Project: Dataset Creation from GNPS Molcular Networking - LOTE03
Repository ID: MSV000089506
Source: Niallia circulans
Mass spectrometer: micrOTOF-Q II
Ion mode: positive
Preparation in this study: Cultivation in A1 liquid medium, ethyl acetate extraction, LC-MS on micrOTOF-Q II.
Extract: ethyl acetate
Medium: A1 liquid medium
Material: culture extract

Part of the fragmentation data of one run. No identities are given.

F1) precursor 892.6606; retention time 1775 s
105.062 <35.8>
118.100 <41.5>
131.082 <32.1>
295.700 <53.8>
309.185 <45.3>
319.202 <36.8>
326.265 <35.8>
331.326 <44.3>
342.337 <42.5>
350.260 <44.3>
370.159 <37.7>
371.355 <67.9>
383.212 <42.5>
397.337 <35.8>
406.302 <34.9>
411.389 <39.6>
412.329 <38.7>
423.319 <68.8>
448.364 <36.8>
449.427 <41.5>
451.363 <34.9>
457.357 <33.0>
460.298 <44.3>
467.360 <38.7>
469.388 <32.1>
557.329 <35.8>
573.218 <37.7>
575.335 <35.8>
597.422 <35.8>
616.346 <33.0>
632.524 <36.8>
698.224 <34.9>
723.470 <37.7>
876.610 <76.4>
877.641 <100.0>
878.680 <67.9>

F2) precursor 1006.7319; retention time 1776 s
101.056 <100.0>
102.058 <9.1>
409.322 <4.5>
441.279 <4.9>
979.602 <4.4>
1006.725 <95.7>

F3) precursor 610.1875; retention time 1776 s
281.051 <10.4>
283.030 <5.8>
285.008 <14.1>
299.059 <14.3>
355.069 <100.0>
356.070 <32.0>
357.071 <17.3>
371.095 <4.3>
373.077 <6.1>
415.038 <8.2>
418.988 <6.0>
610.186 <15.0>

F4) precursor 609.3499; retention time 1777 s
267.002 <5.2>
281.056 <4.8>
283.036 <4.0>
285.007 <11.5>
299.060 <18.0>
300.063 <5.0>
355.072 <100.0>
356.069 <26.7>
357.068 <10.5>
371.099 <6.3>
373.082 <5.7>
415.038 <8.9>
418.994 <6.4>
489.053 <5.4>
577.125 <5.7>
609.354 <24.1>

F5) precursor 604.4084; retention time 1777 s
101.054 <6.4>
111.052 <7.9>
117.085 <8.0>
282.143 <5.9>
292.199 <4.5>
307.261 <4.4>
311.301 <5.6>
313.274 <8.3>
325.281 <5.1>
331.144 <6.4>
345.156 <6.5>
397.322 <4.3>
411.318 <5.4>
441.323 <100.0>
442.319 <23.5>
443.338 <7.7>
444.323 <5.2>
455.339 <7.8>
456.339 <5.2>
461.329 <5.2>
465.340 <4.4>
566.493 <4.0>
569.351 <5.7>
589.420 <4.9>
601.479 <10.5>
602.341 <4.1>
602.503 <18.9>

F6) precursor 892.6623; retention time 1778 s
134.075 <13.4>
255.242 <17.0>
270.117 <15.0>
283.301 <13.8>
285.268 <33.6>
290.084 <13.8>
295.096 <15.8>
305.971 <13.8>
308.286 <16.2>
309.191 <15.0>
311.331 <13.4>
313.278 <14.2>
330.092 <17.0>
332.038 <13.4>
359.746 <19.0>
360.279 <20.2>
370.367 <17.8>
412.150 <19.8>
413.213 <14.2>
423.311 <34.4>
428.253 <16.2>
430.320 <14.6>
442.137 <13.8>
449.360 <30.8>
465.308 <13.8>
476.378 <15.0>
497.345 <19.0>
584.295 <15.8>
593.378 <17.8>
617.363 <26.1>
637.158 <13.8>
715.830 <17.0>
738.527 <15.0>
876.619 <73.5>
877.639 <100.0>
878.625 <20.6>

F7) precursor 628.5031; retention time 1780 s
101.055 <16.4>
327.193 <5.9>
371.234 <5.0>
415.254 <100.0>
416.261 <20.9>
546.413 <4.9>
611.473 <5.1>
626.547 <6.9>
628.498 <55.7>

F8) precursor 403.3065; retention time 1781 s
95.081 <45.6>
101.051 <100.0>
105.981 <12.8>
109.103 <36.8>
129.088 <20.8>
171.146 <67.2>
267.214 <28.0>
277.226 <32.8>
279.192 <26.4>
282.784 <9.6>
283.798 <10.4>
284.113 <7.2>
295.212 <25.6>
296.230 <41.6>
297.892 <28.0>
331.333 <30.4>
347.290 <20.0>
358.348 <24.8>
361.228 <11.2>
363.289 <23.2>
366.318 <30.4>
385.270 <23.2>
400.991 <14.4>
401.203 <4.0>

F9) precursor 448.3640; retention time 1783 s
96.051 <42.7>
101.055 <100.0>
105.064 <41.5>
109.082 <61.0>
115.062 <86.5>
250.154 <62.2>
272.117 <40.2>
281.161 <50.0>
294.186 <64.6>
303.204 <48.8>
309.168 <37.8>
313.178 <48.8>
333.236 <53.7>
336.285 <64.6>
347.257 <54.9>
351.162 <51.2>
355.305 <63.4>
356.241 <50.0>
367.240 <48.8>
369.429 <46.3>
388.272 <54.9>
393.331 <50.0>
399.219 <39.0>
403.664 <58.5>
408.395 <50.0>
412.424 <40.2>
413.278 <45.1>
414.292 <42.7>
415.341 <56.1>
429.277 <39.0>
431.334 <63.4>
432.286 <54.9>
433.298 <50.0>
438.149 <40.2>
445.384 <43.9>
446.327 <63.4>

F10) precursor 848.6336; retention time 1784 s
131.055 <2.9>
133.082 <10.5>
281.176 <2.9>
285.262 <12.1>
309.189 <4.8>
311.331 <4.4>
322.278 <2.6>
329.297 <4.8>
353.206 <5.2>
366.115 <2.4>
366.242 <2.4>
369.387 <3.7>
376.129 <3.4>
397.233 <2.4>
418.146 <2.3>
423.335 <2.3>
425.285 <7.7>
432.328 <2.9>
441.250 <4.0>
442.306 <3.5>
459.277 <2.3>
621.542 <2.5>
635.395 <4.3>
637.385 <2.5>
668.366 <3.0>
690.345 <3.0>
715.561 <2.8>
788.565 <3.0>
815.464 <2.5>
831.600 <11.4>
831.903 <3.2>
832.078 <2.9>
832.610 <48.8>
833.620 <21.1>
845.118 <2.6>
848.633 <100.0>

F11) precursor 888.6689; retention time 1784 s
101.052 <100.0>
133.081 <62.5>
269.717 <57.3>
270.715 <44.8>
287.251 <45.8>
302.134 <52.1>
306.721 <41.7>
321.720 <49.0>
350.312 <47.9>
373.740 <50.0>
389.297 <40.6>
394.915 <46.9>
397.239 <45.8>
398.317 <40.6>
410.294 <63.5>
415.231 <50.0>
420.375 <44.8>
423.295 <38.5>
425.293 <51.0>
432.374 <44.8>
438.849 <47.9>
447.330 <53.1>
448.287 <54.2>
449.338 <44.8>
500.390 <66.7>
520.031 <42.7>
549.530 <61.5>
553.471 <47.9>
603.612 <52.1>
605.627 <42.7>
648.443 <42.7>
649.444 <43.8>
736.466 <40.6>
873.598 <65.6>
874.657 <40.6>
875.633 <70.8>

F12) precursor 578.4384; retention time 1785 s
95.082 <20.9>
105.068 <30.7>
115.064 <17.3>
117.085 <71.2>
133.085 <33.5>
276.224 <17.3>
282.260 <17.3>
285.236 <26.8>
291.214 <89.7>
292.214 <20.5>
295.127 <20.1>
309.234 <25.2>
313.296 <44.1>
326.315 <20.5>
339.193 <18.5>
345.212 <18.5>
349.250 <100.0>
364.235 <17.7>
389.201 <21.7>
407.324 <28.7>
408.299 <52.3>
413.279 <24.0>
424.339 <20.5>
425.288 <57.9>
463.119 <19.7>
465.354 <55.9>
466.332 <22.0>
483.389 <29.9>
523.392 <36.6>
539.409 <20.1>
540.394 <31.1>
558.405 <19.7>
560.405 <19.3>
575.536 <29.5>
576.400 <67.7>
576.574 <35.8>

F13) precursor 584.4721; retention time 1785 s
271.267 <4.4>
327.194 <7.8>
371.228 <100.0>
372.234 <16.3>
373.232 <6.3>
567.424 <5.1>
582.451 <6.8>
584.474 <22.2>

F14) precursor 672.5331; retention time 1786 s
283.258 <4.9>
415.257 <4.5>
459.280 <100.0>
460.287 <19.7>
653.519 <5.0>
655.493 <5.5>
670.538 <7.2>

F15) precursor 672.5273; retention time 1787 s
133.086 <5.4>
283.267 <4.1>
353.215 <4.3>
415.247 <4.6>
459.281 <100.0>
460.289 <17.7>
461.292 <4.2>
652.520 <4.4>
655.497 <5.9>
670.526 <5.2>
672.522 <65.8>

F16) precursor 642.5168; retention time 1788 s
103.048 <6.0>
133.076 <7.0>
273.241 <17.0>
291.212 <11.6>
292.239 <5.4>
301.144 <5.1>
309.207 <6.6>
317.264 <10.8>
323.186 <8.3>
325.179 <5.4>
329.287 <5.9>
335.277 <14.5>
336.267 <7.3>
349.268 <6.0>
375.320 <30.3>
376.310 <6.2>
386.788 <8.2>
394.350 <5.8>
407.294 <6.1>
429.252 <11.1>
433.339 <9.6>
451.381 <6.8>
455.329 <11.4>
460.260 <5.2>
477.384 <8.5>
489.363 <7.6>
496.439 <6.3>
507.339 <9.8>
579.400 <7.5>
623.462 <6.6>
625.485 <31.0>
626.464 <12.5>
627.465 <12.2>
639.527 <9.4>
640.553 <11.3>
642.508 <100.0>

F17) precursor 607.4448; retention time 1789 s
101.057 <15.1>
266.991 <5.8>
281.055 <4.7>
285.012 <10.2>
299.063 <16.5>
307.269 <5.3>
355.069 <100.0>
356.075 <19.1>
371.102 <8.9>
373.079 <5.6>
380.332 <7.0>
415.039 <9.9>
418.988 <6.5>
489.055 <6.1>
605.415 <4.6>

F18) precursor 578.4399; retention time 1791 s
95.078 <24.8>
109.100 <20.6>
117.090 <79.9>
118.091 <13.0>
291.217 <100.0>
293.206 <13.2>
308.266 <12.5>
309.224 <28.2>
315.181 <11.4>
345.217 <16.6>
349.259 <65.8>
350.261 <21.7>
357.252 <12.8>
367.270 <18.6>
371.202 <11.6>
399.305 <18.4>
407.298 <81.5>
408.306 <32.5>
425.316 <24.4>
465.334 <64.7>
483.352 <15.4>
494.353 <12.3>
498.379 <14.3>
505.393 <15.4>
523.403 <17.2>
531.391 <15.9>
532.426 <14.5>
541.436 <15.0>
543.394 <20.4>
545.490 <13.7>
546.393 <15.6>
558.411 <19.0>
561.356 <29.5>
562.378 <15.9>
575.434 <19.3>
576.464 <42.8>

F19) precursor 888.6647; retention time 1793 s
99.069 <39.5>
101.058 <37.7>
264.715 <36.0>
265.083 <38.6>
290.233 <38.6>
291.189 <36.8>
305.230 <35.1>
306.728 <80.7>
313.170 <38.6>
321.752 <45.6>
328.746 <42.1>
331.259 <35.1>
344.701 <43.0>
350.753 <45.6>
365.278 <48.2>
379.814 <57.9>
403.158 <36.8>
416.302 <35.1>
418.816 <44.7>
423.319 <46.5>
437.103 <36.0>
437.517 <36.0>
449.331 <37.7>
456.798 <37.7>
467.829 <35.1>
476.844 <39.5>
501.357 <76.3>
507.379 <36.8>
527.233 <44.7>
554.573 <35.1>
580.414 <36.8>
674.534 <36.8>
706.451 <100.0>
822.576 <62.3>
872.669 <38.6>
873.631 <90.3>

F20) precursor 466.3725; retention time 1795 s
87.037 <59.3>
95.037 <18.6>
111.132 <22.5>
115.052 <17.4>
133.095 <26.5>
275.269 <28.1>
281.167 <28.5>
283.191 <47.1>
284.160 <19.4>
285.277 <19.8>
289.243 <18.2>
295.232 <19.8>
299.261 <33.2>
301.290 <18.6>
313.271 <33.2>
345.284 <20.6>
363.338 <23.3>
377.317 <65.2>
385.297 <23.3>
395.324 <20.6>
401.369 <20.2>
403.348 <19.8>
405.359 <34.8>
407.353 <37.2>
415.322 <24.9>
419.265 <34.8>
425.200 <19.0>
430.326 <43.5>
431.361 <53.8>
433.345 <100.0>
435.339 <41.9>
448.388 <21.4>
449.330 <83.4>
451.368 <21.7>
452.363 <28.1>
464.329 <88.9>

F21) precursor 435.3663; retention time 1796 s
95.085 <21.5>
96.084 <16.7>
100.107 <51.1>
103.047 <42.1>
106.079 <15.9>
109.092 <24.9>
118.070 <15.4>
123.075 <21.5>
267.146 <18.0>
269.248 <27.5>
287.254 <20.2>
291.285 <20.6>
295.232 <33.5>
296.219 <51.9>
314.282 <15.9>
315.121 <25.8>
320.308 <16.3>
321.278 <20.6>
323.306 <18.5>
325.207 <17.2>
344.187 <16.3>
347.321 <18.0>
366.305 <19.3>
374.249 <16.7>
382.392 <20.2>
393.287 <37.8>
394.242 <19.3>
399.342 <44.6>
400.283 <18.0>
401.341 <20.2>
403.342 <17.6>
415.329 <16.3>
418.232 <33.1>
419.363 <26.6>
420.326 <15.9>
433.301 <100.0>

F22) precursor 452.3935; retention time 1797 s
95.077 <9.2>
101.053 <4.3>
105.060 <4.9>
109.103 <6.5>
111.111 <7.5>
115.075 <4.9>
124.105 <7.6>
133.077 <13.8>
149.018 <4.8>
279.237 <4.8>
293.189 <4.7>
299.232 <4.3>
301.272 <100.0>
302.281 <16.5>
315.326 <5.3>
359.312 <13.6>
360.311 <7.1>
373.339 <8.8>
375.363 <4.5>
377.311 <7.1>
378.312 <5.2>
389.298 <4.6>
401.339 <25.2>
414.304 <7.4>
415.318 <5.8>
417.339 <8.4>
418.300 <4.7>
419.344 <15.8>
433.346 <5.8>
434.373 <6.6>
434.490 <4.9>
435.367 <74.0>
436.364 <14.4>
437.371 <16.8>
449.408 <4.6>
450.345 <21.7>

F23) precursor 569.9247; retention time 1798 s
105.060 <18.1>
106.067 <19.1>
109.110 <20.7>
111.044 <18.1>
111.111 <12.6>
120.036 <16.6>
138.170 <12.8>
265.163 <15.1>
269.246 <100.0>
270.243 <26.4>
283.169 <22.7>
315.174 <77.3>
327.196 <20.4>
335.243 <20.9>
358.233 <12.6>
367.283 <19.4>
368.321 <12.6>
369.279 <13.9>
371.235 <88.2>
372.005 <14.6>
381.248 <32.0>
417.329 <12.6>
441.330 <51.1>
442.319 <23.4>
487.447 <15.9>
508.413 <18.4>
515.479 <28.0>
537.479 <22.4>
551.415 <29.5>
552.417 <16.4>
553.424 <47.6>
554.395 <13.1>
555.439 <13.6>
566.668 <19.1>
567.382 <54.9>
567.598 <67.8>

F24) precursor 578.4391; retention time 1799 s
105.069 <6.8>
115.069 <21.6>
117.089 <100.0>
291.217 <79.6>
292.224 <13.9>
308.239 <12.0>
309.219 <15.6>
345.201 <9.9>
349.260 <80.0>
350.260 <11.2>
367.270 <20.5>
407.303 <72.9>
408.308 <22.8>
424.338 <7.5>
425.311 <14.2>
442.372 <6.3>
465.343 <41.4>
466.329 <13.3>
482.355 <13.1>
483.364 <14.7>
523.385 <20.6>
524.401 <7.4>
531.412 <11.4>
540.405 <18.4>
541.394 <9.6>
543.420 <6.5>
544.365 <7.4>
556.385 <8.8>
576.504 <11.0>
578.435 <8.9>

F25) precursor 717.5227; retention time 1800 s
117.095 <11.5>
285.283 <15.0>
291.211 <18.7>
308.236 <7.7>
309.202 <18.3>
327.211 <8.9>
329.281 <6.1>
341.334 <5.2>
349.260 <15.4>
353.225 <5.4>
355.256 <17.1>
367.296 <5.7>
381.262 <7.5>
397.257 <7.7>
400.375 <5.5>
407.306 <8.5>
408.289 <5.7>
423.312 <7.0>
427.342 <8.3>
465.341 <5.6>
503.294 <29.3>
504.310 <10.3>
551.379 <6.2>
573.478 <5.5>
577.511 <26.1>
578.512 <7.2>
663.453 <5.7>
672.482 <5.2>
683.494 <6.2>
699.520 <100.0>
700.240 <5.6>
700.528 <50.4>
701.541 <18.6>
714.530 <10.0>
714.660 <5.9>
715.496 <11.8>

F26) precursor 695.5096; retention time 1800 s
101.055 <29.6>
102.050 <30.9>
117.085 <88.0>
291.218 <90.6>
292.220 <45.9>
293.194 <33.5>
296.694 <30.9>
299.726 <71.2>
307.261 <56.2>
311.312 <38.6>
313.723 <37.3>
315.232 <27.9>
321.740 <64.4>
327.251 <35.2>
349.258 <76.0>
350.266 <28.3>
351.240 <36.1>
372.792 <30.5>
395.288 <30.5>
407.318 <72.9>
411.350 <38.6>
423.153 <29.6>
423.334 <32.2>
425.303 <32.2>
465.364 <29.2>
466.336 <29.2>
509.434 <34.3>
590.389 <33.5>
614.535 <33.9>
659.478 <38.6>
661.461 <30.9>
677.395 <30.1>
680.548 <42.1>
692.410 <35.6>
693.474 <100.0>
693.698 <42.1>

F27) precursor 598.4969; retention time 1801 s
97.056 <10.5>
117.091 <15.9>
262.189 <9.9>
273.237 <100.0>
274.246 <32.2>
281.165 <14.0>
291.224 <24.4>
295.209 <14.3>
309.198 <12.9>
327.302 <11.4>
331.283 <65.2>
332.287 <15.5>
337.229 <17.7>
349.267 <28.1>
353.235 <13.7>
366.290 <11.0>
372.245 <12.7>
377.311 <10.4>
389.324 <25.9>
397.294 <11.4>
407.300 <37.6>
408.311 <16.1>
415.253 <20.3>
447.381 <12.3>
458.319 <12.7>
465.348 <11.8>
467.359 <17.7>
523.394 <13.3>
540.409 <12.9>
561.480 <11.0>
565.515 <11.8>
579.457 <10.8>
581.455 <55.1>
582.463 <27.6>
583.424 <12.9>
596.485 <20.3>

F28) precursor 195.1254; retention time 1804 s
91.042 <7.2>
103.046 <25.3>
105.068 <56.2>
106.071 <100.0>
107.076 <14.8>
123.087 <7.7>

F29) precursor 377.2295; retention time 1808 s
95.081 <24.3>
99.043 <17.1>
99.126 <6.4>
100.991 <8.4>
105.068 <15.5>
107.041 <12.7>
133.078 <24.3>
156.150 <41.4>
157.163 <15.1>
266.248 <10.0>
271.221 <16.3>
287.113 <11.6>
292.271 <10.0>
294.254 <10.8>
295.246 <23.5>
301.267 <13.9>
305.231 <10.8>
306.172 <11.2>
316.106 <22.7>
316.720 <5.2>
318.265 <13.1>
336.156 <13.9>
337.238 <27.1>
340.262 <17.9>
340.371 <22.7>
341.300 <35.1>
342.247 <30.7>
343.275 <31.5>
345.273 <14.7>
357.229 <13.1>
358.333 <12.0>
360.229 <8.8>
361.089 <14.7>
361.315 <29.9>
375.069 <12.4>
375.286 <100.0>

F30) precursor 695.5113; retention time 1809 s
95.083 <9.9>
97.087 <9.1>
115.071 <9.3>
117.086 <24.5>
272.147 <9.0>
278.696 <8.5>
287.695 <9.0>
291.217 <32.1>
292.222 <14.4>
296.215 <10.2>
299.727 <10.2>
302.694 <9.0>
307.257 <28.2>
308.246 <10.7>
328.745 <11.8>
341.334 <11.3>
349.268 <33.0>
350.249 <9.7>
351.243 <10.8>
367.277 <10.1>
369.261 <18.4>
380.209 <11.3>
381.217 <19.8>
407.298 <41.9>
414.301 <34.1>
465.347 <25.9>
483.345 <11.9>
523.369 <13.1>
563.372 <9.8>
640.469 <21.5>
643.541 <10.7>
658.488 <13.8>
659.501 <11.5>
681.507 <12.3>
692.383 <12.8>
693.452 <100.0>

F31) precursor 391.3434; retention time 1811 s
103.060 <6.7>
121.045 <5.2>
129.072 <4.7>
235.227 <5.7>
257.858 <5.9>
267.269 <5.4>
268.275 <7.4>
268.812 <4.5>
269.246 <100.0>
277.186 <4.3>
281.182 <11.9>
281.287 <4.7>
290.006 <5.7>
291.037 <7.4>
292.066 <4.7>
297.239 <5.2>
299.165 <6.4>
311.091 <6.1>
317.329 <6.4>
320.138 <7.4>
323.284 <7.3>
332.111 <5.0>
333.104 <5.9>
336.219 <7.8>
345.308 <5.0>
351.238 <5.4>
354.064 <5.0>
354.292 <6.2>
355.264 <6.9>
356.291 <5.9>
373.375 <5.9>
374.276 <5.7>
375.283 <17.1>
376.330 <5.2>
379.395 <4.5>
389.278 <12.1>

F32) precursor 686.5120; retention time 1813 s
95.080 <35.8>
117.096 <25.2>
133.087 <25.9>
265.157 <24.6>
283.180 <31.3>
283.262 <56.5>
293.209 <25.6>
301.265 <91.7>
302.257 <25.6>
309.191 <48.9>
311.206 <33.2>
313.298 <41.8>
320.264 <26.5>
353.223 <35.8>
357.145 <62.9>
358.346 <26.5>
369.363 <29.4>
389.317 <29.7>
395.365 <25.9>
407.299 <29.4>
411.255 <78.0>
487.309 <60.7>
488.314 <31.3>
495.379 <40.6>
503.311 <34.2>
535.419 <62.0>
554.419 <39.0>
589.434 <55.3>
596.464 <24.9>
667.497 <42.8>
669.492 <76.3>
670.520 <74.7>
671.501 <33.2>
683.405 <33.6>
683.614 <26.5>
684.491 <100.0>

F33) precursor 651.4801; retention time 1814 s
97.065 <11.5>
106.081 <11.3>
107.082 <17.5>
117.086 <32.4>
267.255 <17.7>
291.221 <36.3>
307.265 <19.8>
309.268 <21.2>
315.295 <15.7>
315.744 <11.8>
321.208 <12.8>
349.251 <51.5>
355.274 <34.0>
356.252 <19.2>
364.199 <12.4>
379.209 <11.5>
381.236 <13.4>
398.261 <12.8>
401.207 <13.0>
407.294 <48.2>
408.299 <12.2>
427.360 <13.2>
482.387 <17.3>
524.376 <18.6>
537.468 <15.3>
540.410 <20.8>
557.431 <12.0>
581.415 <17.9>
595.436 <11.5>
598.468 <14.8>
605.585 <13.4>
617.544 <12.4>
619.437 <12.4>
632.427 <18.1>
648.410 <26.6>
649.448 <100.0>

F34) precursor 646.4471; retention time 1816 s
107.080 <15.2>
109.097 <27.6>
290.227 <20.4>
291.219 <15.6>
299.259 <16.1>
301.272 <22.7>
303.182 <15.2>
309.273 <47.1>
351.218 <15.8>
353.210 <15.4>
355.270 <17.1>
367.251 <17.3>
369.373 <29.8>
377.193 <15.0>
383.206 <96.6>
401.223 <79.5>
402.211 <31.9>
415.246 <14.8>
427.387 <20.6>
438.299 <16.1>
441.317 <58.3>
442.345 <14.8>
455.326 <66.8>
456.333 <21.6>
459.279 <38.3>
587.466 <15.0>
609.486 <18.9>
611.404 <100.0>
612.403 <31.7>
627.469 <17.6>
629.473 <20.6>
631.392 <20.6>
643.422 <32.1>
643.532 <32.3>
644.561 <43.7>
646.446 <32.8>

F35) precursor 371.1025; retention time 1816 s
103.052 <8.8>
105.069 <100.0>
106.068 <19.3>
122.095 <6.1>
283.259 <8.3>
311.305 <9.0>
335.293 <4.7>
353.302 <6.5>
354.303 <5.3>
356.270 <9.8>
368.424 <12.3>
369.304 <25.2>
369.414 <26.4>

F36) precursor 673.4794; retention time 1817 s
117.088 <70.1>
118.089 <8.6>
262.197 <10.8>
285.285 <24.8>
291.215 <70.4>
299.729 <8.6>
306.747 <9.2>
309.184 <14.8>
313.310 <17.1>
314.303 <14.4>
341.300 <8.3>
349.261 <39.1>
353.200 <12.7>
354.241 <8.1>
357.321 <14.0>
369.360 <9.0>
383.258 <14.7>
397.245 <13.3>
407.301 <62.4>
408.317 <11.3>
459.277 <58.0>
460.302 <18.8>
465.355 <25.9>
466.349 <9.9>
469.334 <7.9>
487.287 <8.1>
524.395 <7.9>
590.443 <11.6>
637.485 <8.6>
639.466 <8.4>
655.498 <100.0>
656.486 <33.7>
657.493 <20.1>
658.499 <10.2>
670.447 <8.3>
671.488 <16.3>

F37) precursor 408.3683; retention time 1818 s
89.047 <5.7>
97.099 <8.2>
103.063 <6.2>
105.067 <16.4>
107.077 <8.5>
111.114 <12.9>
117.090 <8.4>
125.141 <4.3>
133.090 <23.8>
147.095 <5.0>
151.093 <7.1>
179.101 <4.2>
275.241 <5.6>
315.292 <49.8>
316.293 <9.8>
317.342 <5.1>
333.304 <6.1>
334.309 <5.9>
355.298 <12.0>
373.315 <33.2>
375.267 <4.1>
390.363 <4.3>
391.339 <100.0>
392.347 <14.0>
393.341 <5.5>

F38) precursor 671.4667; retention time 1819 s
115.076 <17.0>
117.089 <85.1>
133.083 <25.6>
265.165 <22.5>
285.280 <17.1>
291.216 <100.0>
307.227 <18.6>
307.749 <17.9>
309.189 <34.5>
311.327 <16.1>
313.305 <20.6>
314.309 <16.8>
327.196 <19.3>
329.309 <27.1>
341.779 <23.9>
349.250 <64.6>
350.256 <17.1>
353.216 <23.1>
357.344 <49.5>
363.786 <17.4>
365.260 <20.1>
369.363 <26.8>
397.260 <24.6>
407.296 <61.2>
408.302 <34.3>
424.316 <16.8>
425.323 <21.4>
458.323 <18.7>
459.267 <51.1>
460.283 <21.8>
465.347 <36.6>
485.282 <17.4>
523.393 <33.8>
655.502 <76.0>
656.476 <34.8>
669.478 <20.3>

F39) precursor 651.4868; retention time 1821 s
97.058 <14.8>
107.085 <13.0>
115.073 <30.7>
117.089 <100.0>
281.181 <16.9>
283.254 <28.6>
284.188 <20.1>
291.215 <77.8>
292.224 <21.7>
307.263 <11.5>
309.263 <19.4>
339.251 <23.3>
349.258 <54.7>
350.245 <13.4>
355.260 <18.3>
389.274 <12.2>
407.302 <85.0>
408.287 <19.4>
409.313 <17.3>
415.318 <13.2>
442.312 <12.3>
457.275 <11.5>
463.335 <13.0>
465.338 <37.6>
466.355 <18.2>
496.339 <12.5>
513.367 <12.2>
515.411 <12.2>
523.384 <26.1>
573.384 <11.8>
581.408 <13.2>
616.508 <11.6>
617.469 <12.0>
634.538 <12.0>
648.480 <19.0>
649.445 <64.9>

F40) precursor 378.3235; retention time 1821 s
87.038 <98.0>
88.049 <36.4>
91.069 <16.2>
95.079 <17.8>
98.102 <12.3>
104.059 <12.3>
105.078 <17.8>
107.081 <19.4>
108.043 <15.0>
111.114 <13.4>
119.085 <17.0>
120.077 <18.2>
122.051 <16.6>
133.101 <15.0>
144.071 <17.0>
151.085 <22.1>
156.141 <15.4>
214.169 <15.0>
265.191 <17.0>
275.251 <56.9>
276.259 <30.8>
284.065 <15.8>
299.099 <13.8>
301.181 <11.1>
303.311 <14.2>
316.241 <13.0>
319.270 <32.8>
320.280 <30.4>
322.120 <17.0>
332.204 <13.4>
336.177 <13.0>
341.168 <14.6>
361.292 <100.0>
363.244 <24.9>
364.366 <12.6>
376.281 <63.2>
